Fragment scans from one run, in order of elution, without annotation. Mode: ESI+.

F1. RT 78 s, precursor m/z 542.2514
strong (>30%): 136.0755 223.1070
medium (5-30%): 129.1019 173.0547 178.0868 224.1096 227.1032 234.1435 235.1453 245.0746 251.1012 302.0996 345.1762 362.1983 373.1363 433.2361
weak (<5%): 200.1065 215.1392

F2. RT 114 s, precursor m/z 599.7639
strong (>30%): 136.0753
medium (5-30%): 137.0789 173.0573 175.0677 203.0665 223.1129 234.1477 235.1463 245.0731 293.1125 302.0966 345.1768 348.1206 349.1237 373.1399
weak (<5%): 185.0548 366.1344 433.2427

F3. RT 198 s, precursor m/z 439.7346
strong (>30%): 147.0436 204.1015 292.2018
medium (5-30%): 119.0486 148.0469 203.1174 205.1050 215.1386 221.1287 275.1751 293.2045
weak (<5%): 86.0969 120.0807 218.1172 274.1917 276.1779

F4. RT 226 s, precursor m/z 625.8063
strong (>30%): 622.0287 623.0312
medium (5-30%): 215.1386 246.1241 540.0047 541.0083 624.0318
weak (<5%): 129.1026 136.0734 159.0926 187.0860 283.1758 393.9692 475.9938 477.9883 478.9898 558.0162 559.0157

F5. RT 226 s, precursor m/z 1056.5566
strong (>30%): 284.1235 397.2066 843.4463 844.4486 1056.5583
medium (5-30%): 369.2125 398.2137 496.2767 497.2376 497.2762 610.3193 625.3195 709.3869 712.3528 838.4305 839.4317 845.4508 925.4614

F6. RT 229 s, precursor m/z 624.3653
strong (>30%): 622.0285
medium (5-30%): 540.0062
weak (<5%): 393.9701 455.9866 475.9930 477.9890 558.0170

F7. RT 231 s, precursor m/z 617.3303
strong (>30%): 279.1331 540.0057
medium (5-30%): 86.0969 136.0750 183.1491 199.1803 211.1435 227.1754 229.1549 280.1373 340.1862 392.2173 393.9695 415.9739 455.9865 475.9934 477.9887 558.0175

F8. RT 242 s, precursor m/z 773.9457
strong (>30%): 126.0219 462.2677 480.2784 481.2815
medium (5-30%): 319.2418 337.2527 338.2557 355.2632 356.2666 463.2703 482.2766 498.2874
weak (<5%): 159.1168 161.1321 208.0643 450.2698 464.2703 499.2913

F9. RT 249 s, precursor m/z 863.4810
strong (>30%): 187.1065
medium (5-30%): 159.0898 169.1349 188.1092 197.1291 227.1003 383.2252 462.2666 463.2726 509.7547 510.2515 559.2850 559.7932 615.8303 716.3036 717.3051 792.4007 793.4128

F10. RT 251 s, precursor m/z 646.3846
strong (>30%): 215.1388
medium (5-30%): 70.0662 86.0976 155.0816 199.1798 216.1421 227.1752 240.1701 268.1664 286.1769 301.1129 382.2086 451.2317 479.2258 497.2351 540.2764 568.2720
weak (<5%): 141.1022

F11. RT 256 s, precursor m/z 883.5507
strong (>30%): 227.1745 229.1545 330.2022 429.2356 441.2700 455.2887 542.3180 554.3533 655.4018 656.4065 883.5483
medium (5-30%): 199.1804 316.1487 328.1872 342.2037 411.2248 526.3602 637.3907

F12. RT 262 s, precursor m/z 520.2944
strong (>30%): 337.2526 338.2567 463.2706 464.2684
medium (5-30%): 126.0221 159.1176 199.1470 208.0634 209.0669 209.1321 210.1345 213.1623 227.1420 228.1453 319.2417 320.2462 339.2596 462.2677

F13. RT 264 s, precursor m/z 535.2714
strong (>30%): 148.0032 337.2528 462.2679 484.2477
medium (5-30%): 126.0207 208.0633 227.1423 319.2437 338.2562 395.2552 413.2682 463.2697 464.2667 480.2772 500.2133 502.2613 518.2275 520.2711

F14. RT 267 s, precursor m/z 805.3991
strong (>30%): 120.0805 187.1070 215.1029 362.1713
medium (5-30%): 175.1171 188.1087 216.1048 233.1648 261.1601 262.1520 317.1495 363.1726 419.2261 425.2161 475.2550 554.2555 717.3207 718.3232

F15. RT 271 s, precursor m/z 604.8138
strong (>30%): 120.0808 187.1078 229.1542
medium (5-30%): 70.0676 129.1015 136.0773 180.1027 185.0932 188.1103 201.1239 215.1008 230.1580 244.1287 276.1708 299.1383 344.1776 357.1873 391.2029

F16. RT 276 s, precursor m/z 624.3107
strong (>30%): 622.0290
medium (5-30%): 540.0065
weak (<5%): 247.1107 393.9697 455.9868 475.9936 477.9898 558.0172

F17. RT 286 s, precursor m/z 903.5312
strong (>30%): 316.1649 326.2425
medium (5-30%): 199.1806 219.1116 227.1757 312.2297 317.1694 327.2517 376.2201 425.3127 426.3178 479.2291 480.2299 489.3091 560.3795 588.3732 589.3812 903.5366

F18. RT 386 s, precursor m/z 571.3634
strong (>30%): 217.0855 247.0971 291.0864 496.3551
medium (5-30%): 216.0771 218.0877 248.0976 257.0815 273.0714 292.0909 497.3580
weak (<5%): 162.0271 175.0750 201.0896 215.0701 275.0836 449.1956 467.2082

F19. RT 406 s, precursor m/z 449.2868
strong (>30%): 449.2885
medium (5-30%): 335.1899 337.2719 353.1962 401.1641 419.1773
weak (<5%): 188.0661 337.1996 355.2193 365.1497 383.1579

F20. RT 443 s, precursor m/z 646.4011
strong (>30%): 469.3648 470.3688
medium (5-30%): 199.0207 321.2408 471.3727 646.3996
weak (<5%): 165.0888 627.3861

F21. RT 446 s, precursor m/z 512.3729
strong (>30%): 230.1348 311.1895 329.1991 348.2424 348.7446
medium (5-30%): 112.0287 131.0017 149.0126 167.0233 193.1147 223.0483 293.1776 311.2553 312.1941 330.2029 349.2474 367.2171 385.2257

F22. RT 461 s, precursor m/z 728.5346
strong (>30%): 377.2664
medium (5-30%): 374.2587 374.7587 378.2689
weak (<5%): 197.1203 337.2055 375.2623

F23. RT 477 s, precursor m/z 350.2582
strong (>30%): 131.0012 149.0114 313.2057 331.2143
medium (5-30%): 95.0857 112.0275 112.9892 132.0044 167.0222 223.0493 231.1432 295.1956 313.2728 314.2087 332.2173 335.2118
weak (<5%): 93.0713 133.1028

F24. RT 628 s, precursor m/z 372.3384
strong (>30%): 233.1889
medium (5-30%): 217.1574 234.1940
weak (<5%): 175.1107

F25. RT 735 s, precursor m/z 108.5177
strong (>30%): 57.9374 88.0049 97.0105 99.9479 101.9491 106.0156
medium (5-30%): 72.9369 73.9301 74.9389 90.9490 92.9486 93.9559 96.0094 97.9537 98.9542 102.9565

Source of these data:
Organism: Mus musculus
Mass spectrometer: impact
Study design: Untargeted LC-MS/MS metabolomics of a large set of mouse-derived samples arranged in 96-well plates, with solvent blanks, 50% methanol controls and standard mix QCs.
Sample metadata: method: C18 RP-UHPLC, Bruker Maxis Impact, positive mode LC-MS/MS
